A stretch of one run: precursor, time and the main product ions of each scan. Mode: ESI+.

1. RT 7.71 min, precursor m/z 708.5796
strong (>30%): 708.578
medium (5-30%): 236.134
weak (<5%): 706.613 706.529 705.614 644.321 630.550 629.555 498.382 474.369 472.360 470.346 454.343 447.345 446.337 428.331 276.255 184.052 162.095 144.078 85.071

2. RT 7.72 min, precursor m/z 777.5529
strong (>30%): 184.054
medium (5-30%): 777.542 775.645 775.600 774.650 774.589 760.543 759.543 584.525 438.248 286.260 228.035 185.056 164.033 132.078 104.080
weak (<5%): 741.525 677.509 473.280 457.252 455.269 328.240 310.228 275.184 274.209 265.203 182.028 124.975

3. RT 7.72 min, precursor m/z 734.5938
strong (>30%): 734.593
medium (5-30%): 732.576 731.611 475.376 474.378 472.358 236.134 184.053 118.023
weak (<5%): 731.508 731.458 730.973 730.599 719.629 633.422 508.689 496.367 480.354 474.507 456.369 313.266 184.872 162.093

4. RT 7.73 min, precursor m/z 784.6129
strong (>30%): 784.613 184.055
weak (<5%): 782.657 782.576 782.185 781.667 781.538 781.189 679.535 678.500 522.382 504.363 500.393 499.374 498.377 480.364 394.336 393.332 377.280 339.180 285.804 236.131 185.056 184.869 163.987 144.079 123.094 104.081

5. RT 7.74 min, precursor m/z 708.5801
strong (>30%): 708.578
medium (5-30%): 446.342
weak (<5%): 706.593 631.573 630.569 629.574 629.550 523.471 499.368 498.377 474.378 456.368 452.333 447.531 447.341 428.328 359.223 339.180 276.255 264.254 236.133 200.934 186.055 184.870 184.056 175.129 162.090 144.082

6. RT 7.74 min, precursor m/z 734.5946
strong (>30%): 734.593
medium (5-30%): 732.578 496.352 474.372 184.053 118.024
weak (<5%): 732.678 732.485 731.628 731.502 591.561 567.214 475.380 472.366 402.989 356.286 335.253 236.133 206.139

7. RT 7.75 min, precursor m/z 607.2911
strong (>30%): 607.290
medium (5-30%): 548.277 547.268 284.998
weak (<5%): 605.526 605.391 579.289 578.269 575.267 493.258 492.254 461.223 445.119 367.257 355.061 337.192 336.911 327.326 299.050 223.050 135.093

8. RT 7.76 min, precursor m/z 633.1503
strong (>30%): 633.150
weak (<5%): 631.139 492.469 373.091 371.096 358.058 357.059 356.070 355.065 301.049 300.052 299.051 286.994 285.997 236.224 225.042 224.047 223.048

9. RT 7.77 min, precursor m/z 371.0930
strong (>30%): 299.050 284.998 266.986
medium (5-30%): 355.060 300.051 286.997 285.997 283.023 282.039 281.039 270.963 268.966 267.986 265.012 225.027 167.036 149.024 91.028 73.016
weak (<5%): 356.059 303.011 301.049 269.966 250.954

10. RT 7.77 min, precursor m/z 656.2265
strong (>30%): 357.061 355.062
medium (5-30%): 654.567 653.591 653.484 652.578 541.120 534.969 467.100 446.341 429.087 373.073 372.094 371.091 359.021 356.060 300.050 299.049 285.996 285.000 281.038 266.982 225.044 223.049 159.058 149.023 147.043 115.057

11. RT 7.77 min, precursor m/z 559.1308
strong (>30%): 559.130
weak (<5%): 557.250 556.541 500.216 499.213 357.058 302.049 301.042 225.048 224.054 203.167 105.044

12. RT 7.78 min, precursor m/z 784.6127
strong (>30%): 784.613 184.054
medium (5-30%): 633.146
weak (<5%): 782.577 782.189 781.634 781.567 781.175 693.068 691.070 689.077 679.537 678.514 636.145 635.149 634.148 523.467 522.374 521.374 500.391 499.372 498.374 482.381 481.359 393.341 236.134 186.060 185.057

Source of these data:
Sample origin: Cyanobacteria
Instrument: maXis
Method: C18 reversed phase, ESI, maXis Q-TOF
Study: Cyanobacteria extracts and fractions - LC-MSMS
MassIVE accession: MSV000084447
